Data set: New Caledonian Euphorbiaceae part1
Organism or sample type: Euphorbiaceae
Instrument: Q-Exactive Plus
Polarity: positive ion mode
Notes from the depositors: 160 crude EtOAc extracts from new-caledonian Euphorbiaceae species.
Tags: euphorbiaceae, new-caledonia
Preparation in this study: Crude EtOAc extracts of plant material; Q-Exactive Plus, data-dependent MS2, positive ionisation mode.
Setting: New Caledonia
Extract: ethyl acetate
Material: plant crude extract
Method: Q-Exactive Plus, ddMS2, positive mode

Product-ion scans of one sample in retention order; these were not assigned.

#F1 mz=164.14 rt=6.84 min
72.938;0.16
90.948;0.06
113.964;0.59
131.974;0.15
164.143;1.00

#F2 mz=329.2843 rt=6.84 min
81.070;0.94
95.086;1.00
107.086;0.71
109.101;0.72
119.086;0.47
121.101;0.79
133.101;0.56
135.117;0.52
147.117;0.62
161.133;0.65

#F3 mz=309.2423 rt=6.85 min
67.055;0.72
69.070;0.62
81.034;0.43
81.070;0.73
93.070;0.74
95.049;0.57
95.086;0.49
107.086;0.59
133.101;0.47
151.112;1.00

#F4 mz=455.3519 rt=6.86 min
119.086;0.13
135.117;0.14
189.164;0.66
207.174;0.87
215.143;0.19
229.159;1.00
231.174;0.15
233.153;0.42
247.169;0.35
437.341;0.26

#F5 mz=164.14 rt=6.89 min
72.938;0.19
90.948;0.07
113.964;0.69
131.974;0.18
140.984;0.04
164.143;1.00

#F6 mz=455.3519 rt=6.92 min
119.086;0.14
135.117;0.17
189.164;0.61
207.174;0.82
215.143;0.21
229.159;1.00
231.174;0.13
233.154;0.33
247.169;0.32
437.343;0.24

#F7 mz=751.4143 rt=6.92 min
239.064;0.17
399.190;0.20
441.236;0.29
457.233;1.00
500.249;0.25
634.320;0.13
675.361;0.31
676.368;0.21
703.394;0.48
718.415;0.18

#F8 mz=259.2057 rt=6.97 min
69.070;0.24
119.086;0.36
123.117;0.25
133.101;0.23
145.101;0.27
159.117;0.35
161.132;0.24
175.148;1.00
201.164;0.33
259.205;0.39

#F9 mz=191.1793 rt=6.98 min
69.070;0.23
83.086;0.12
93.070;0.19
95.086;0.59
107.086;0.34
109.101;0.30
121.101;0.68
135.117;0.54
149.132;0.14
191.179;1.00

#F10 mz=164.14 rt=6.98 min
72.938;0.19
90.948;0.07
107.086;0.04
113.964;0.70
131.974;0.19
164.143;1.00

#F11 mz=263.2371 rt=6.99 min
67.055;0.69
69.071;0.22
81.070;1.00
93.070;0.24
95.086;0.89
109.102;0.54
121.101;0.20
123.117;0.25
133.101;0.19
263.237;0.19

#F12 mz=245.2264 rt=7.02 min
81.070;0.52
93.070;0.43
95.086;0.67
107.086;0.44
121.101;0.62
133.101;0.72
147.117;0.55
161.133;0.81
175.148;0.48
245.226;1.00

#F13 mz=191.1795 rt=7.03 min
69.071;0.30
83.086;0.17
93.070;0.22
95.086;0.83
107.086;0.44
109.101;0.42
121.101;0.84
135.117;0.68
149.133;0.18
191.180;1.00

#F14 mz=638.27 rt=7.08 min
517.224;0.23
518.228;0.20
531.244;0.19
532.248;0.12
549.250;0.16
550.254;0.13
559.234;1.00
560.237;0.80
587.229;0.24
588.232;0.18

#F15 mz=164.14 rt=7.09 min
72.938;0.19
90.948;0.08
113.964;0.77
131.974;0.20
164.143;1.00

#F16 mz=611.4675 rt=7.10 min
67.055;0.80
79.055;0.53
81.070;1.00
93.070;0.68
95.086;1.00
107.086;0.68
109.101;0.56
119.086;0.57
121.101;0.61
133.101;0.56

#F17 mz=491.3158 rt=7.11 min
87.044;0.12
155.085;0.12
173.096;0.48
183.080;1.00
184.084;0.08
201.091;0.47
203.180;0.12
211.111;0.17
229.122;0.26
271.133;0.14

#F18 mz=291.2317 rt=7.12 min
67.055;0.35
69.070;0.25
79.055;0.65
81.070;0.50
93.070;1.00
95.086;0.49
107.086;0.82
121.101;0.77
135.117;0.88
149.132;0.49

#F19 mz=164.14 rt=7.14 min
72.938;0.18
90.948;0.08
113.964;0.71
131.974;0.19
164.143;1.00

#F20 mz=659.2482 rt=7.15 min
89.060;0.45
133.086;0.16
551.207;0.23
552.210;0.09
553.184;0.07
599.227;1.00
600.232;0.28
627.223;0.25
641.237;0.18
659.248;0.38

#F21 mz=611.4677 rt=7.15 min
67.055;0.73
81.070;0.92
93.070;0.67
95.086;1.00
107.086;0.59
109.101;0.51
119.086;0.56
121.101;0.57
145.101;0.48
159.117;0.53

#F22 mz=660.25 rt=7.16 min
89.060;0.25
551.203;0.23
552.210;0.20
599.226;1.00
600.231;0.70
601.234;0.13
627.224;0.26
628.224;0.14
641.241;0.18
660.256;0.23

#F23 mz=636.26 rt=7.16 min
473.196;0.06
486.205;0.05
489.188;0.06
499.213;0.10
517.224;0.15
527.208;0.04
531.240;0.16
549.251;0.13
559.234;1.00
587.229;0.20

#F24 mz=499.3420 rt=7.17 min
95.086;0.13
107.086;0.09
119.086;0.16
121.101;0.10
133.101;0.14
167.106;0.15
189.164;1.00
193.159;0.25
221.153;0.13
277.180;0.18

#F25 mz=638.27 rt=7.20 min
486.204;0.06
499.213;0.10
500.221;0.07
531.242;0.17
532.243;0.11
559.234;1.00
560.237;0.67
561.241;0.08
587.229;0.19
588.230;0.13

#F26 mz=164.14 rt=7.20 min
72.938;0.19
90.948;0.08
113.964;0.75
131.974;0.20
164.143;1.00

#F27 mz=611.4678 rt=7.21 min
67.055;0.76
81.070;1.00
93.070;0.64
95.086;0.82
107.086;0.52
109.101;0.52
119.086;0.50
121.101;0.49
133.101;0.58
159.117;0.53

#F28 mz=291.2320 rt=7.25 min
67.055;0.40
69.070;0.26
79.055;0.57
81.070;0.56
93.070;1.00
95.086;0.50
107.086;0.79
121.101;0.68
135.117;0.89
149.132;0.47

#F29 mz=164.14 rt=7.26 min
72.938;0.22
90.948;0.09
113.964;0.85
131.974;0.21
164.143;1.00

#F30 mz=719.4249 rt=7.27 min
63.905;0.04
94.027;0.02
163.048;0.02
344.220;0.01
370.199;0.08
371.204;0.01
441.236;0.18
442.240;0.02
663.362;0.01
719.424;1.00

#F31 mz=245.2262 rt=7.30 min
95.086;0.40
109.101;0.40
121.101;0.30
135.117;0.30
149.132;0.37
161.132;0.35
163.148;0.44
175.148;0.52
189.164;0.61
245.226;1.00

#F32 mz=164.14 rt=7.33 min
72.938;0.19
90.948;0.08
107.086;0.06
113.964;0.75
131.974;0.18
164.143;1.00

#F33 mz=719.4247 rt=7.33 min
65.908;0.02
67.055;0.01
81.070;0.01
89.060;0.01
94.027;0.02
95.086;0.01
189.006;0.01
370.198;0.09
441.237;0.20
719.422;1.00

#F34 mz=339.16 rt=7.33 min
159.011;0.21
171.011;0.24
172.990;0.18
173.027;0.20
176.985;0.55
187.006;0.29
189.005;0.20
191.001;1.00
201.021;0.18
205.016;0.25

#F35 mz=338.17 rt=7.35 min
131.000;0.17
157.016;0.23
169.016;0.22
170.995;0.21
174.990;0.58
185.011;0.34
189.006;1.00
191.001;0.31
199.026;0.19
203.021;0.22

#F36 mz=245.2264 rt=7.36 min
95.086;0.51
119.086;0.41
121.101;0.45
133.101;0.52
147.117;0.44
161.132;0.48
163.148;0.45
175.148;0.50
189.164;0.40
245.226;1.00

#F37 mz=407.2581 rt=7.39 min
81.070;0.17
87.045;0.13
95.086;0.13
173.096;0.40
183.080;1.00
201.091;0.55
211.112;0.15
229.122;0.28
271.133;0.24
285.148;0.15

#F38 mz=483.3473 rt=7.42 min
95.086;0.11
119.086;0.07
133.101;0.10
147.117;0.09
189.164;0.41
199.148;0.17
217.159;1.00
218.162;0.09
231.174;0.19
405.315;0.22

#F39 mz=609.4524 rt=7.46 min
67.055;0.81
81.070;0.93
93.070;0.63
95.086;1.00
107.086;0.61
109.101;0.53
133.101;0.52
145.101;0.60
171.117;0.50
183.117;0.48

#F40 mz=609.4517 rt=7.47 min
67.055;0.75
81.070;1.00
93.070;0.67
95.086;0.94
107.086;0.55
109.101;0.54
119.086;0.54
133.101;0.54
145.101;0.57
159.117;0.52

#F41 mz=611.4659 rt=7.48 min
67.055;0.80
81.070;0.97
93.070;0.80
95.086;1.00
107.086;0.55
119.086;0.62
121.101;0.63
133.101;0.55
147.117;0.56
159.117;0.56

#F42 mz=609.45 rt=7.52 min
67.055;0.69
79.055;0.49
81.070;1.00
93.070;0.73
95.086;0.86
107.086;0.57
121.101;0.54
131.085;0.46
133.101;0.48
145.101;0.56

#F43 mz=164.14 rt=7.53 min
72.938;0.18
90.948;0.07
113.964;0.66
131.974;0.17
164.144;1.00

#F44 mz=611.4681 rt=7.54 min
67.055;0.71
81.070;1.00
93.070;0.56
95.086;0.85
107.086;0.54
109.101;0.54
121.101;0.51
133.101;0.63
147.117;0.49
159.117;0.50

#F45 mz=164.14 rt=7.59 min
72.938;0.20
90.948;0.08
113.964;0.75
131.974;0.18
164.143;1.00

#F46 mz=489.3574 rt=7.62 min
67.055;0.98
79.055;0.28
81.070;0.51
93.070;0.50
95.086;0.47
107.086;0.33
109.101;1.00
119.086;0.30
121.101;0.27
133.101;0.21

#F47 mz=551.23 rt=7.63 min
405.206;0.08
420.231;1.00
421.235;0.16
424.225;0.08
447.217;0.10
452.220;0.51
464.221;0.31
491.208;0.52
492.214;0.36
551.230;0.08

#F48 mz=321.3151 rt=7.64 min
55.055;0.47
57.071;0.43
67.055;0.43
69.070;1.00
81.070;0.67
83.086;0.84
95.086;0.78
97.101;0.80
109.101;0.53
121.101;0.44

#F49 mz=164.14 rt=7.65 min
72.938;0.17
90.948;0.07
113.964;0.65
131.974;0.16
164.143;1.00

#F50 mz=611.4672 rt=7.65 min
63.885;0.50
67.055;0.72
69.070;0.49
81.070;0.88
93.070;0.72
95.086;1.00
107.086;0.63
109.101;0.60
121.101;0.50
145.101;0.49

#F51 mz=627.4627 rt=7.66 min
67.055;0.88
79.055;0.61
81.070;1.00
93.070;0.76
95.086;0.89
105.070;0.50
107.086;0.63
109.101;0.72
119.086;0.55
121.101;0.54

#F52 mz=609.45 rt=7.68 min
67.055;0.82
79.055;0.76
81.070;1.00
93.070;0.92
95.086;0.99
107.086;0.80
119.086;0.68
121.101;0.61
133.101;0.62
145.101;0.92

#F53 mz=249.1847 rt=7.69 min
95.086;0.13
105.070;0.10
107.086;0.12
119.086;0.29
121.101;0.11
133.101;0.16
135.117;0.22
147.117;0.19
189.164;1.00
190.167;0.10

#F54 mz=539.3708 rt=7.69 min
83.011;0.05
89.060;0.11
95.086;0.04
229.156;0.15
230.164;1.00
231.171;0.27
273.181;0.07
287.199;0.07
331.188;0.28
539.364;0.14

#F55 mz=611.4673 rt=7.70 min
67.055;0.79
81.070;1.00
93.070;0.64
95.086;0.89
107.086;0.58
109.101;0.66
119.086;0.59
121.101;0.59
133.101;0.52
145.101;0.57

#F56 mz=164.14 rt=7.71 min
72.938;0.18
90.948;0.07
113.964;0.70
131.974;0.17
164.143;1.00

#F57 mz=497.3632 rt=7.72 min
119.086;0.11
139.075;0.07
175.112;0.12
189.164;1.00
190.167;0.10
215.143;0.20
229.159;0.52
231.174;0.09
233.154;0.27
247.169;0.18

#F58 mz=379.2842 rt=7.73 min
93.070;0.21
105.070;0.06
107.086;0.43
109.101;0.05
121.065;0.13
133.101;0.54
135.117;0.21
161.096;0.54
179.106;1.00
180.110;0.05

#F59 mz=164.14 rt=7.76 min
72.938;0.23
90.948;0.08
113.964;0.83
131.974;0.18
164.143;1.00

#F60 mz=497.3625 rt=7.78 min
89.060;0.18
95.086;0.17
109.102;0.15
189.164;1.00
215.143;0.25
229.159;0.47
233.153;0.26
247.168;0.20
397.273;0.19
497.362;0.35

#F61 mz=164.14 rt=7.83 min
72.938;0.24
90.948;0.08
113.964;0.89
131.975;0.21
164.144;1.00

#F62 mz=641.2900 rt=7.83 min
422.243;0.49
466.233;0.67
504.248;0.82
508.281;0.62
509.286;0.43
536.275;0.94
538.254;0.45
552.272;0.38
553.277;1.00
562.254;0.39

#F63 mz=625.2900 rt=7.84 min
500.217;0.13
504.249;0.18
536.276;0.22
537.279;0.11
546.259;1.00
547.262;0.51
565.276;0.11
574.254;0.35
575.257;0.19
606.280;0.11

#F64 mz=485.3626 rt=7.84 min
81.070;0.15
95.086;0.19
109.102;0.18
121.101;0.13
215.144;0.17
229.159;1.00
231.174;0.12
233.154;0.21
247.169;0.21
467.353;0.17

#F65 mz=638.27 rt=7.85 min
421.239;0.42
465.229;0.66
503.245;0.85
507.277;0.59
535.272;1.00
537.251;0.39
551.267;0.28
552.274;0.97
561.250;0.40
579.261;0.40

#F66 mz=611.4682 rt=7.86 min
67.055;0.77
81.070;1.00
93.070;0.68
95.086;0.97
107.086;0.60
109.102;0.50
119.086;0.58
121.101;0.51
133.101;0.56
283.264;0.88

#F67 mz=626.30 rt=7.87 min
501.219;0.10
505.252;0.13
537.277;0.19
546.258;0.16
547.261;1.00
548.264;0.25
566.279;0.09
575.255;0.33
576.258;0.10
607.281;0.09

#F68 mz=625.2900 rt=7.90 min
460.218;0.07
486.238;0.09
504.248;0.05
518.267;0.05
536.275;0.07
545.255;0.09
546.258;1.00
547.261;0.35
574.253;0.29
575.256;0.11

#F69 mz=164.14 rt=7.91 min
72.938;0.22
90.948;0.06
113.964;0.82
131.974;0.15
164.143;1.00

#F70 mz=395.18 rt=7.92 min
81.071;0.06
95.086;0.06
98.097;1.00
145.102;0.04
159.117;0.04
182.154;0.18
311.118;0.53
312.121;0.04

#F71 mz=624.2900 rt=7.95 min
485.234;0.10
503.246;0.07
517.264;0.06
535.273;0.07
536.275;0.06
545.255;1.00
546.259;0.67
547.260;0.07
573.250;0.30
574.254;0.18

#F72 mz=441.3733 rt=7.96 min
64.056;0.38
69.070;0.60
81.070;0.76
83.086;0.43
95.086;1.00
107.086;0.54
109.102;0.94
121.101;0.62
123.117;0.40
135.117;0.56

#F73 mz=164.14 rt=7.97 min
72.938;0.17
90.948;0.06
113.964;0.62
131.974;0.14
164.143;1.00

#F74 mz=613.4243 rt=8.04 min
81.070;0.53
93.070;0.65
105.070;0.82
107.086;0.57
109.101;0.46
119.085;1.00
121.101;0.68
133.101;0.74
145.101;0.87
157.101;0.55

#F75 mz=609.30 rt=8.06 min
460.221;0.06
461.229;0.13
462.235;0.16
547.272;0.07
548.273;1.00
549.276;0.36
609.297;0.21

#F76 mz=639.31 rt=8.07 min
474.236;0.20
486.238;0.12
504.248;0.09
532.246;0.08
550.291;0.08
559.270;0.08
560.274;1.00
561.276;0.44
588.268;0.22
589.272;0.10

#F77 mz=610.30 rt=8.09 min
461.227;0.08
462.233;0.14
463.239;0.12
547.271;0.05
548.274;0.14
549.276;1.00
550.279;0.23
610.299;0.16

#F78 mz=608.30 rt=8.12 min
447.217;0.04
460.224;0.16
461.232;0.22
462.237;0.11
505.220;0.04
547.271;1.00
548.274;0.82
549.278;0.07
575.266;0.04
608.295;0.42

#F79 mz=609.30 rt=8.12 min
81.070;0.05
95.086;0.05
460.222;0.05
461.230;0.12
462.236;0.15
463.240;0.04
547.273;0.07
548.274;1.00
549.277;0.39
609.297;0.22

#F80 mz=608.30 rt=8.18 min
460.225;0.11
461.234;0.18
462.238;0.08
547.271;1.00
548.275;0.68
549.277;0.07
608.296;0.18

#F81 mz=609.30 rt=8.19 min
460.221;0.04
461.229;0.11
462.236;0.14
547.271;0.08
548.274;1.00
549.277;0.35
609.297;0.09

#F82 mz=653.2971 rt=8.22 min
465.229;0.32
479.244;0.08
480.251;0.13
503.244;0.40
504.246;0.07
535.271;0.37
560.275;0.08
561.255;0.07
579.260;1.00
580.265;0.17

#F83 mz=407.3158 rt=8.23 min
81.070;0.09
93.070;0.20
95.086;0.10
107.086;0.43
109.101;0.10
121.065;0.13
133.101;0.50
135.117;0.23
161.096;0.49
179.106;1.00

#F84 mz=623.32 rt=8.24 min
460.221;0.06
461.229;0.14
462.235;0.16
534.254;0.14
535.258;0.05
561.289;0.07
562.289;1.00
563.292;0.37
594.276;0.10
623.313;0.17

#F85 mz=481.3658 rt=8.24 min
81.070;0.38
89.060;0.61
95.086;0.44
107.086;0.31
109.101;0.38
121.101;0.36
133.101;0.38
135.117;0.27
449.340;0.33
481.364;1.00

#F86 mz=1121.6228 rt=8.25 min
347.095;0.17
509.148;0.19
519.293;0.23
527.158;0.05
567.190;0.15
681.345;0.09
797.517;0.10
843.398;1.00
844.401;0.16
1121.623;0.32

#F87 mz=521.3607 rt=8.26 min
83.011;0.02
461.339;0.42
462.341;0.07
521.359;1.00

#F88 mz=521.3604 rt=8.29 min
63.975;0.02
63.978;0.13
83.011;0.03
311.293;0.02
461.339;0.40
462.342;0.21
521.359;1.00

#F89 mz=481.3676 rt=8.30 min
81.070;0.21
89.060;0.21
95.086;0.28
109.101;0.22
121.101;0.23
133.101;0.32
135.117;0.21
189.164;0.25
421.346;1.00
481.365;0.67

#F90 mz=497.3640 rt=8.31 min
95.086;0.16
109.101;0.11
121.101;0.10
137.132;0.09
173.132;0.21
261.148;0.10
419.330;0.15
437.342;0.15
479.352;1.00
480.355;0.22

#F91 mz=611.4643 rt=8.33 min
67.055;0.31
81.070;0.38
93.070;0.28
95.086;0.39
119.086;0.22
121.101;0.23
133.101;0.22
145.101;0.23
311.294;1.00
312.297;0.31

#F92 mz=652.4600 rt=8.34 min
79.055;0.07
81.070;0.12
95.086;0.07
107.086;0.10
121.101;0.06
317.174;0.07
317.209;0.20
335.254;0.07
373.236;0.09
652.464;1.00

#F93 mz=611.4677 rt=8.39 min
67.055;0.69
81.070;0.94
93.070;0.68
95.086;1.00
109.101;0.52
119.086;0.56
133.101;0.50
145.101;0.56
147.117;0.56
159.117;0.55

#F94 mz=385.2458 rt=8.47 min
57.071;0.04
102.013;0.34
118.974;0.06
160.995;0.73
273.121;1.00
274.123;0.06
385.246;0.32

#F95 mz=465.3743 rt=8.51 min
81.070;0.50
95.086;0.87
107.086;0.56
109.102;0.64
121.101;0.60
123.117;0.40
135.117;0.41
159.117;0.49
161.133;0.44
405.352;1.00

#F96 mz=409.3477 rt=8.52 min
81.071;0.18
95.086;0.31
109.102;0.18
163.148;0.18
177.164;0.16
203.143;0.16
259.206;0.17
271.206;0.15
391.336;0.15
409.347;1.00

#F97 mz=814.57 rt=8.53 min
447.217;0.05
461.233;0.08
462.238;0.05
507.279;0.09
534.263;0.24
535.271;1.00
536.274;0.46
537.278;0.05

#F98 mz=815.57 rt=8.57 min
448.220;0.05
462.237;0.08
507.285;0.04
508.281;0.09
534.262;0.13
535.269;0.69
536.273;1.00
537.276;0.29

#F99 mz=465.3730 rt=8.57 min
69.071;0.50
81.070;0.73
89.060;0.70
95.086;1.00
107.086;0.56
109.101;0.82
119.086;0.56
121.101;0.64
135.117;0.47
147.117;0.43

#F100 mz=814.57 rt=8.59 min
447.218;0.05
461.234;0.08
462.238;0.05
507.278;0.09
508.280;0.04
534.263;0.23
535.270;1.00
536.274;0.47
537.276;0.04

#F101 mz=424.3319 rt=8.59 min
69.070;0.12
81.070;0.31
95.086;0.18
107.086;0.11
109.101;0.13
121.101;0.12
164.083;0.19
165.091;1.00
203.107;0.12
205.122;0.14

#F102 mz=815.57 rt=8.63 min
448.218;0.04
461.232;0.05
462.236;0.08
507.281;0.04
508.279;0.09
534.262;0.13
535.268;0.69
536.272;1.00
537.275;0.31

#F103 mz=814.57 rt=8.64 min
447.219;0.05
461.235;0.07
462.239;0.05
507.279;0.09
508.282;0.05
534.264;0.25
535.271;1.00
536.275;0.50
537.276;0.04

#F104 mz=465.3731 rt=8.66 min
81.070;0.53
95.086;0.80
109.101;0.73
121.101;0.59
123.117;0.43
133.101;0.56
189.164;0.65
213.163;0.36
227.179;0.38
405.351;1.00

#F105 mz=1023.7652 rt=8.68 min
505.365;1.00
506.368;0.14
523.375;0.14

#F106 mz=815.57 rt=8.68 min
461.234;0.05
462.237;0.09
507.284;0.04
508.280;0.09
534.263;0.11
535.269;0.67
536.274;1.00
537.277;0.32

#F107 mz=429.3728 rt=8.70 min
57.071;0.30
69.071;0.21
71.086;0.27
81.070;0.34
95.086;0.32
109.101;0.17
163.112;0.23
165.091;1.00
311.294;0.22
429.373;0.18

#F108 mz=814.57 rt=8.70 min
447.218;0.05
461.235;0.08
462.238;0.05
507.278;0.07
534.264;0.24
535.271;1.00
536.274;0.51
537.277;0.06

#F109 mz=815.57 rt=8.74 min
151.076;0.04
461.233;0.04
462.238;0.08
507.283;0.05
508.281;0.09
534.263;0.12
535.270;0.68
536.274;1.00
537.278;0.27

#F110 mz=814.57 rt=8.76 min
447.216;0.05
461.233;0.07
462.239;0.05
507.278;0.09
508.280;0.04
534.263;0.25
535.270;1.00
536.274;0.49
537.277;0.05

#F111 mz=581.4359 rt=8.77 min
81.070;0.47
93.070;0.58
105.070;0.82
107.086;0.55
119.086;1.00
121.101;0.69
133.101;0.58
145.101;0.81
157.101;0.42
159.117;0.45

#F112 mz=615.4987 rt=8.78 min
67.055;0.64
69.070;0.58
81.070;0.90
89.060;1.00
93.070;0.58
95.086;0.94
107.086;0.54
109.101;0.54
119.086;0.56
121.101;0.68

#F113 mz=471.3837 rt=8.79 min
81.070;0.22
95.086;0.65
109.102;0.36
121.101;0.24
137.132;0.42
175.148;0.57
243.210;0.48
301.216;0.25
411.362;1.00
439.358;0.45

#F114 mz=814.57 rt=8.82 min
189.091;0.05
447.217;0.04
461.234;0.08
462.239;0.05
507.277;0.08
508.278;0.04
534.264;0.25
535.271;1.00
536.274;0.46
537.278;0.05

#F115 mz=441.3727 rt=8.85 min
81.070;0.48
95.086;0.94
107.086;0.58
109.101;1.00
121.101;0.64
123.117;0.50
133.101;0.40
135.117;0.46
137.132;0.61
147.117;0.36

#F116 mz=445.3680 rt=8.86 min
57.071;0.70
69.070;0.82
71.086;0.51
81.070;0.41
83.086;0.68
95.086;0.50
97.101;0.47
139.075;0.96
177.091;1.00
179.070;0.50

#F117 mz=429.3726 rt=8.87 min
57.071;0.20
69.070;0.09
71.086;0.17
81.070;0.09
149.096;0.11
163.112;0.15
165.091;1.00
177.091;0.17
191.106;0.13
205.122;0.15

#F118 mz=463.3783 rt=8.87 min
57.071;0.37
69.070;0.43
71.086;0.31
83.086;0.33
97.102;0.22
137.060;0.34
139.075;0.51
177.091;1.00
179.070;0.25
445.367;0.31
